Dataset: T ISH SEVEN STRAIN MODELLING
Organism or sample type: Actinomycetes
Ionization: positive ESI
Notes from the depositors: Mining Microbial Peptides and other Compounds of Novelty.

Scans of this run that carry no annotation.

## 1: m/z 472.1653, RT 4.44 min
m/z	rel. int.
130.061	38
206.060	81
206.084	49
206.109	50
208.085	77
235.089	53
258.003	39
263.055	999
264.059	271
264.106	250
281.081	294
281.106	335
282.080	117
282.115	73
291.072	62
292.053	50
309.050	289
309.087	207
309.111	198
310.072	83
426.177	39
469.165	39

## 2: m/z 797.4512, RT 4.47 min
m/z	rel. int.
146.052	83
213.046	75
215.127	84
219.076	106
228.114	108
260.102	73
262.071	90
353.236	76
379.161	84
405.244	81
418.084	94
468.107	90
473.125	99
540.034	100
558.174	76
574.749	87
584.982	79
598.967	78
644.051	105
793.520	76
795.436	94
797.443	999

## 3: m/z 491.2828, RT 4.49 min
m/z	rel. int.
120.083	646
130.052	575
137.041	725
159.098	566
213.065	893
219.158	592
222.990	504
230.078	592
232.039	734
233.127	646
245.098	504
252.070	690
252.126	858
268.040	822
279.104	619
283.060	654
290.168	628
349.158	999
357.106	540
361.146	637
374.116	504
489.301	822

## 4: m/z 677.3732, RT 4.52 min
m/z	rel. int.
134.111	850
200.118	930
203.053	689
209.058	850
235.113	712
256.070	815
259.127	792
263.110	723
272.146	815
273.037	723
286.145	735
301.131	735
311.681	746
365.201	712
422.983	689
444.148	712
481.427	712
575.041	735
583.299	804
603.522	758
675.330	999
675.437	723

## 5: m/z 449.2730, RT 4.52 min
m/z	rel. int.
110.057	64
136.089	67
137.046	999
138.046	125
153.047	62
158.061	62
162.056	65
179.140	54
183.102	55
194.116	55
199.043	64
207.117	54
213.093	55
256.985	57
276.079	57
277.217	179
295.223	278
296.222	91
309.121	69
354.120	70
431.258	61
449.272	77

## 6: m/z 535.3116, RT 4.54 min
m/z	rel. int.
136.922	43
142.063	40
144.047	43
160.082	50
175.056	70
178.036	55
189.075	43
211.149	38
213.099	35
219.050	41
219.081	42
227.122	35
237.018	37
246.152	41
247.091	60
270.138	45
309.151	37
419.191	41
437.046	37
461.237	37
533.288	39
535.318	999

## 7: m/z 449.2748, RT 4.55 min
m/z	rel. int.
95.072	40
109.097	42
124.113	37
133.093	38
133.967	37
137.044	999
137.098	36
138.041	62
141.016	38
213.167	39
247.157	38
249.226	85
250.090	37
277.216	192
278.224	68
290.049	38
295.223	332
296.224	53
431.262	101
432.270	71
437.241	56
447.368	47

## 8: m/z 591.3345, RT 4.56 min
m/z	rel. int.
109.098	787
123.062	797
130.042	701
134.919	663
136.063	624
145.037	682
163.151	749
197.117	720
200.963	778
213.137	643
253.093	903
261.130	682
262.129	749
277.110	845
282.051	855
314.176	855
359.096	643
360.134	999
367.228	643
469.276	787
525.272	634
529.529	855

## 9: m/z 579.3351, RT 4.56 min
m/z	rel. int.
123.083	31
141.070	32
143.105	25
144.116	26
147.045	28
151.124	27
183.053	23
184.094	31
188.083	24
210.074	23
246.062	27
255.169	23
276.195	27
312.884	29
341.253	24
388.659	31
408.188	23
475.167	25
561.271	32
562.313	31
576.335	25
579.332	999

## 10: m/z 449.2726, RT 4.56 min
m/z	rel. int.
119.089	48
123.083	51
135.114	57
137.046	999
138.057	54
146.071	62
151.111	68
157.106	42
159.126	47
179.134	58
197.106	47
203.064	43
203.153	45
213.158	45
277.210	104
295.224	311
296.201	58
296.244	51
297.236	45
318.872	46
431.263	84
432.257	47

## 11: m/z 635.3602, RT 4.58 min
m/z	rel. int.
133.091	999
144.068	689
191.125	866
207.195	789
211.173	677
217.145	744
218.873	888
227.073	666
244.162	999
255.166	833
257.203	789
285.033	699
334.177	733
402.212	655
404.218	733
412.200	733
454.253	789
461.235	711
476.196	833
532.090	866
551.317	855
574.326	677

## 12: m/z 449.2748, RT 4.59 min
m/z	rel. int.
97.057	77
102.063	72
107.098	81
108.081	84
137.051	999
138.046	147
138.062	134
151.105	133
154.026	108
165.124	96
201.038	72
207.097	72
277.231	97
279.128	77
283.092	98
295.157	91
295.208	209
295.250	163
296.177	85
342.097	89
431.224	133
432.302	79

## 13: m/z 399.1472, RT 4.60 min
m/z	rel. int.
95.104	79
132.091	78
137.036	80
140.054	83
144.052	85
153.049	90
153.127	82
167.061	218
168.064	88
185.069	999
186.067	126
188.072	158
197.085	96
207.139	89
211.142	77
213.064	645
214.056	109
214.078	159
309.022	80
335.143	160
349.196	81
353.130	116

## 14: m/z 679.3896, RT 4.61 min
m/z	rel. int.
119.084	979
130.062	669
163.055	599
183.117	649
188.040	749
204.059	619
210.070	679
284.184	589
287.159	619
305.161	599
317.248	799
338.756	669
363.098	689
366.036	999
389.251	669
458.972	619
482.956	729
566.076	659
569.068	619
622.017	799
622.121	659
653.909	719

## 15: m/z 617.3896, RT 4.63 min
m/z	rel. int.
113.102	266
117.994	190
214.181	220
229.149	999
230.154	396
246.987	198
259.145	204
307.066	225
329.981	326
373.114	233
393.913	225
393.997	233
416.018	209
456.029	269
476.038	258
477.995	225
478.028	467
479.854	209
539.989	795
540.026	684
558.050	825
615.374	478

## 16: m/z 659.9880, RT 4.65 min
m/z	rel. int.
135.088	503
155.016	517
155.111	460
169.122	588
178.120	439
181.112	475
199.131	999
211.166	963
211.201	524
213.118	772
239.161	949
253.213	425
268.066	482
268.084	446
321.234	652
341.956	468
371.166	574
489.246	475
489.295	460
503.296	453
506.039	446
538.240	446

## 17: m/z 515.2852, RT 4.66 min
m/z	rel. int.
118.061	463
130.055	509
144.052	457
144.080	999
145.010	575
145.062	418
146.046	477
150.936	411
157.134	561
164.910	483
197.104	411
201.133	424
215.072	470
236.138	490
239.094	614
257.133	424
259.175	424
324.253	503
328.138	444
369.130	927
437.261	418
446.984	438

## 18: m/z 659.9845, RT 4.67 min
m/z	rel. int.
99.043	121
121.071	181
125.103	108
133.083	240
183.142	126
199.127	270
213.124	153
215.131	108
229.146	999
230.153	308
239.157	155
240.154	134
240.196	144
301.098	132
357.258	111
379.215	111
418.040	110
487.186	111
501.215	118
504.221	128
555.028	119
657.302	121

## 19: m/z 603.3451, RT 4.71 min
m/z	rel. int.
113.111	835
137.037	752
169.111	597
180.066	639
203.113	916
256.123	762
274.074	597
310.984	587
316.130	670
319.126	680
321.145	721
321.255	989
328.077	587
360.021	639
375.207	773
375.272	886
501.198	999
503.175	639
504.172	670
513.737	587
525.053	608
557.291	597

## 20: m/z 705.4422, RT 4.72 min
m/z	rel. int.
97.086	66
133.066	113
175.055	62
191.991	69
201.119	53
215.103	67
219.086	58
226.085	55
229.172	53
229.198	64
240.246	56
284.101	54
361.913	73
373.015	78
482.724	57
531.168	54
644.016	143
645.027	67
703.374	101
703.442	269
703.608	55
705.438	999

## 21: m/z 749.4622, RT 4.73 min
m/z	rel. int.
117.085	96
133.034	85
229.143	312
229.178	113
258.910	80
259.236	108
278.221	88
285.203	90
289.045	89
303.178	97
322.245	101
376.256	89
415.217	92
421.164	87
441.083	84
555.290	82
622.030	121
627.404	90
653.644	84
747.448	231
747.500	186
749.465	999

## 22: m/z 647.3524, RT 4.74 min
m/z	rel. int.
120.081	46
131.089	59
135.999	55
137.050	47
147.062	54
158.906	53
164.929	54
196.060	50
199.111	58
206.976	54
217.118	48
277.183	50
278.068	48
321.224	56
340.143	50
342.117	49
374.823	61
385.132	49
419.221	87
546.290	60
645.340	56
647.356	999

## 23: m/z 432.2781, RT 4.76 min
m/z	rel. int.
95.037	34
95.073	81
102.047	267
130.042	999
131.043	36
137.035	379
138.036	51
148.050	892
149.053	60
150.056	58
151.097	29
153.030	56
161.127	29
175.137	35
189.173	52
249.207	48
277.196	34
291.077	33
331.055	52
332.078	33
378.269	51
396.256	55

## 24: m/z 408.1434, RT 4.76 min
m/z	rel. int.
137.037	30
206.071	66
263.067	999
264.068	155
281.077	298
282.076	46
291.057	56
309.069	206
309.107	22
310.066	33
362.130	21

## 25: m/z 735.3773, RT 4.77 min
m/z	rel. int.
172.937	417
195.146	544
231.143	514
232.127	500
233.037	425
240.097	567
256.198	507
259.011	425
295.097	507
301.039	492
303.193	492
307.135	537
319.117	492
321.221	925
360.187	589
422.117	507
457.053	470
469.014	462
549.687	425
616.047	552
732.344	514
733.367	999

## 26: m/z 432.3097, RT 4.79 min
m/z	rel. int.
95.093	91
102.048	96
110.025	96
130.002	106
130.048	224
135.101	119
136.997	176
137.014	198
137.041	999
148.060	327
153.050	106
165.090	100
165.125	110
198.082	108
243.986	86
263.071	89
274.117	89
312.137	88
319.230	99
321.233	91
329.110	86
339.291	140

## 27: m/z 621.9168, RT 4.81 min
m/z	rel. int.
289.939	143
291.938	94
309.945	93
331.954	252
331.997	92
351.962	160
353.958	98
393.971	493
395.965	99
413.983	182
415.975	243
455.988	325
456.056	111
475.941	115
475.997	263
477.909	172
477.990	487
539.866	257
540.009	999
541.030	140
541.067	108
558.023	417

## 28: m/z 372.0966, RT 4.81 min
m/z	rel. int.
95.080	45
144.017	101
144.041	999
145.050	62
155.058	48
169.077	57
171.103	50
183.056	266
247.020	54
255.016	58
261.068	45
271.017	46
272.998	47
273.030	149
273.057	109
274.035	46
279.076	48
326.116	85
326.148	67
327.076	54
343.097	46
355.957	50

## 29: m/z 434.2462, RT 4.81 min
m/z	rel. int.
121.113	75
137.011	205
137.040	999
141.091	66
153.045	64
157.024	69
174.136	71
215.050	114
239.144	65
269.093	64
271.975	92
277.224	168
290.012	131
295.113	75
295.213	146
321.254	109
327.101	80
339.243	86
353.071	65
373.069	68
408.156	90
416.211	83

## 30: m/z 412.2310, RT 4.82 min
m/z	rel. int.
107.096	95
133.113	60
137.049	999
138.018	70
138.037	97
161.128	87
165.144	81
170.109	66
183.145	69
188.067	83
196.092	81
197.146	61
202.129	64
222.194	60
252.091	66
258.013	58
292.100	57
323.195	59
339.280	66
393.207	353
393.258	150
393.306	80

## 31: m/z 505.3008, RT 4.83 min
m/z	rel. int.
95.076	39
123.095	41
131.075	39
137.034	68
137.069	60
144.050	48
147.135	37
244.963	37
245.088	48
265.095	49
268.154	43
277.211	45
287.103	37
297.138	43
304.110	48
328.149	39
376.174	44
387.167	40
503.196	43
503.250	78
503.288	70
505.307	999

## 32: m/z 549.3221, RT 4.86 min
m/z	rel. int.
137.043	549
151.100	549
155.139	329
159.092	334
197.096	370
202.041	329
204.088	365
207.054	360
207.122	674
213.147	544
231.058	794
249.144	334
269.164	484
291.154	345
292.893	329
391.079	370
418.150	365
419.140	350
547.204	559
547.275	999
547.365	449
547.419	459

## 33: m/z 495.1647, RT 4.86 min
m/z	rel. int.
137.068	42
142.917	46
159.117	37
206.063	46
207.122	55
235.088	38
263.028	145
263.078	999
263.122	543
264.047	87
264.079	205
264.133	41
265.089	49
281.082	508
281.135	177
282.084	74
291.011	40
291.074	47
291.129	57
309.082	276
309.109	202
310.088	39

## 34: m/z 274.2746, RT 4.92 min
m/z	rel. int.
95.083	138
102.077	261
102.087	443
106.061	310
106.085	423
107.068	178
111.100	154
137.095	237
144.030	202
162.998	132
166.118	140
172.011	136
179.192	136
198.018	154
209.100	192
212.208	188
230.244	348
253.980	200
256.238	999
256.271	751
257.232	330
257.263	316

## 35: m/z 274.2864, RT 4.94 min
m/z	rel. int.
103.098	195
106.064	192
106.094	399
119.066	320
122.040	245
140.043	186
144.011	163
144.094	233
151.034	163
160.046	210
163.145	198
190.912	160
212.027	175
227.076	166
228.230	277
230.172	163
233.085	198
256.196	329
256.256	999
257.272	285
258.007	175
258.028	181

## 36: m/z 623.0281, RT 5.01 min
m/z	rel. int.
125.994	63
287.958	61
289.952	109
290.936	56
331.965	140
351.972	82
353.967	60
393.915	79
393.980	231
413.930	59
413.986	165
415.981	169
455.935	69
456.000	196
457.998	76
476.006	271
477.909	73
478.003	463
479.004	56
540.021	999
541.021	131
558.031	367

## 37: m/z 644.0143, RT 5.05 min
m/z	rel. int.
95.045	776
99.037	628
120.093	793
146.039	570
197.094	619
215.023	652
219.082	619
225.081	619
239.113	669
264.894	570
272.150	553
310.141	718
321.251	825
325.881	594
336.101	561
391.071	619
405.158	611
491.580	594
641.388	619
642.352	793
642.402	644
644.013	999

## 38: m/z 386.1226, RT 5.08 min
m/z	rel. int.
98.974	35
111.988	49
129.015	53
130.003	127
141.020	69
144.051	999
145.025	30
145.055	143
148.003	31
153.012	30
173.951	39
197.037	60
197.086	200
255.037	69
272.020	43
272.996	143
273.041	290
274.050	58
284.065	40
340.034	39
340.068	65
340.122	69

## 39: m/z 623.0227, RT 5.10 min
m/z	rel. int.
269.944	66
289.950	107
331.957	160
351.967	116
373.970	65
393.908	95
393.982	279
413.993	148
415.991	184
455.921	64
456.006	214
458.008	74
476.013	263
477.865	87
477.912	135
478.000	386
539.865	222
539.922	326
540.026	999
541.034	120
557.929	83
558.047	364

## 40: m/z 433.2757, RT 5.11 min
m/z	rel. int.
107.055	20
127.073	21
136.062	51
137.051	999
138.049	72
153.054	45
165.121	20
169.114	21
239.110	22
269.120	22
273.979	22
287.146	21
297.085	22
321.264	24
431.145	100
431.272	836

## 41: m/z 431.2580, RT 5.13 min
m/z	rel. int.
95.068	41
99.044	60
130.065	44
137.005	55
137.047	581
138.052	60
149.138	46
150.074	54
193.949	30
197.037	30
203.114	37
207.048	32
219.025	41
219.068	31
220.158	32
228.047	32
265.124	31
297.054	35
321.234	35
323.251	89
415.266	45
431.259	999

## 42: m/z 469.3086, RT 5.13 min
m/z	rel. int.
95.080	45
97.028	37
99.010	42
109.099	42
127.113	39
137.047	73
140.973	39
141.009	40
144.087	68
155.115	39
157.055	49
171.047	39
171.109	568
171.136	999
172.105	40
172.142	203
173.145	49
182.120	42
206.109	51
223.079	38
326.959	35
350.120	41

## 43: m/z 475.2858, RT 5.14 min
m/z	rel. int.
110.032	8
137.121	7
139.130	9
142.930	11
145.063	9
153.044	10
158.037	8
172.152	7
185.057	7
187.005	8
188.076	9
211.162	8
214.028	7
227.104	9
274.130	7
285.143	8
323.275	21
331.171	19
332.169	11
379.286	9
472.725	8
475.285	999

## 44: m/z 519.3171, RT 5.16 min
m/z	rel. int.
114.053	6
142.903	6
144.109	6
172.123	6
246.961	5
324.256	5
375.153	5
375.215	13
393.207	6
408.109	6
517.253	7
519.313	999

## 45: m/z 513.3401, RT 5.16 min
m/z	rel. int.
133.084	38
171.101	74
171.133	999
172.103	27
172.137	132

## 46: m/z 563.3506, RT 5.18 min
m/z	rel. int.
106.060	246
137.044	446
171.134	412
323.269	999
324.254	410
333.225	217
419.165	365
419.236	403
423.251	210
499.912	195
561.303	367

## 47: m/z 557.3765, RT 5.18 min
m/z	rel. int.
133.090	11
142.935	15
171.137	452
172.141	70
177.100	9
323.275	19
501.173	9
555.366	12
557.380	999

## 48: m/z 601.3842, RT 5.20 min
m/z	rel. int.
133.088	8
171.136	189
172.141	16
177.111	8
287.148	8
323.257	27
599.361	14
599.421	8
601.383	999

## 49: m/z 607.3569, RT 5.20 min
m/z	rel. int.
147.111	13
173.137	19
279.226	25
323.251	625
324.255	121
607.355	999

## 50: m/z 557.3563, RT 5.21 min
m/z	rel. int.
109.111	242
130.072	242
142.928	572
147.105	397
171.126	397
171.152	255
172.125	266
177.128	249
185.073	259
185.091	249
243.094	292
244.110	255
260.092	272
262.136	242
307.089	255
323.198	336
323.238	999
323.288	996
406.755	239
428.293	249
555.260	397
555.389	541

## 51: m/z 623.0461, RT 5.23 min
m/z	rel. int.
287.946	58
289.941	75
291.937	54
311.941	42
329.956	47
331.952	123
351.957	115
353.950	66
373.960	42
393.966	245
395.960	47
413.972	158
415.968	125
416.950	42
455.977	169
457.976	78
475.989	256
477.981	386
478.986	69
540.001	999
540.999	143
558.009	290

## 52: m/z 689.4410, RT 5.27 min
m/z	rel. int.
133.087	12
321.237	8
323.258	156
324.266	15
325.266	8
326.271	6
347.160	5
687.429	72
689.443	999

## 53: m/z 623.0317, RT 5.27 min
m/z	rel. int.
269.936	62
287.948	48
289.942	73
290.927	53
291.939	49
309.947	52
329.962	49
331.957	108
351.961	92
353.958	56
373.964	55
393.969	209
395.965	55
413.976	136
415.974	170
455.986	245
475.992	214
477.990	373
540.006	999
541.007	141
558.018	326
623.031	973

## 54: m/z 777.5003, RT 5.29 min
m/z	rel. int.
123.085	10
127.074	10
178.121	9
197.103	8
212.071	7
233.040	7
235.226	7
243.208	7
319.241	8
321.249	15
323.258	177
324.255	24
325.259	20
326.974	7
384.278	7
404.298	7
441.154	9
469.273	9
554.261	7
733.286	7
775.476	86
777.498	999

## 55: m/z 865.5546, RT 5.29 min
m/z	rel. int.
100.079	12
133.090	20
177.126	9
178.128	8
179.127	10
233.227	10
245.135	10
277.219	8
295.178	9
318.842	10
323.260	165
324.260	59
325.260	18
385.163	9
423.302	8
425.196	12
491.321	9
503.278	9
640.360	8
863.435	9
863.532	48
865.550	999

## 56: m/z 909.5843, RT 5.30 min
m/z	rel. int.
128.990	23
132.097	21
136.087	21
177.111	23
239.090	18
239.192	19
244.139	27
274.891	18
280.246	23
281.063	18
305.238	56
306.853	21
318.848	35
323.256	180
324.253	73
324.308	24
325.268	45
340.270	19
425.199	19
907.560	44
907.624	22
909.574	999

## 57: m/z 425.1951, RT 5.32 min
m/z	rel. int.
119.081	57
129.069	72
134.067	62
134.098	52
135.116	89
136.976	63
137.046	448
138.047	120
138.091	54
142.937	999
149.130	55
163.146	69
181.102	58
218.038	53
219.152	56
235.063	60
246.072	52
323.252	55
327.232	69
342.251	50
343.219	83
349.214	50

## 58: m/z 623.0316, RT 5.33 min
m/z	rel. int.
248.978	44
287.954	50
289.945	74
290.930	48
291.943	43
292.928	43
331.958	138
351.969	81
353.963	48
391.983	43
393.973	254
413.981	147
415.977	137
455.990	198
457.988	79
475.999	223
477.993	386
478.993	51
540.009	999
541.011	122
558.025	327
623.038	753

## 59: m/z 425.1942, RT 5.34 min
m/z	rel. int.
97.102	75
129.020	64
135.082	80
137.045	639
142.939	999
143.087	71
143.948	76
159.124	69
171.085	70
177.167	72
185.042	70
186.144	72
191.137	65
207.048	108
210.113	106
220.941	65
221.102	64
252.250	76
298.065	76
324.266	70
343.103	84
391.254	97

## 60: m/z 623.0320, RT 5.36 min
m/z	rel. int.
269.937	47
287.948	52
289.943	66
290.929	48
329.959	44
331.954	104
351.960	84
353.956	49
373.963	49
393.971	250
395.965	49
413.976	157
415.974	159
455.986	219
457.985	56
475.992	239
477.989	378
478.988	43
540.005	999
541.007	125
558.016	328
623.031	798

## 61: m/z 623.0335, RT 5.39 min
m/z	rel. int.
287.944	44
289.942	82
290.930	53
291.939	42
331.954	125
351.960	124
352.948	41
353.956	44
373.964	41
393.972	237
395.965	56
413.976	171
415.972	142
455.987	226
457.983	68
475.993	248
477.990	413
478.985	50
540.007	926
541.007	139
558.016	369
623.032	999

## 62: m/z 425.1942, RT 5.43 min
m/z	rel. int.
95.087	48
105.069	49
120.084	50
123.115	42
130.050	76
133.043	41
133.080	52
142.938	999
143.064	42
143.077	44
144.934	74
148.059	70
159.094	44
170.059	44
183.972	84
190.949	41
200.129	40
213.066	46
257.191	53
332.227	56
423.195	145
423.266	120

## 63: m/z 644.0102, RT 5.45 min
m/z	rel. int.
95.087	192
125.097	155
137.046	310
142.937	157
169.074	245
171.058	159
186.063	142
240.129	157
267.199	153
271.105	181
277.212	202
297.139	168
323.258	400
323.292	162
324.258	465
393.955	146
434.047	172
525.376	999
526.383	271
531.325	274
641.336	151
644.004	291
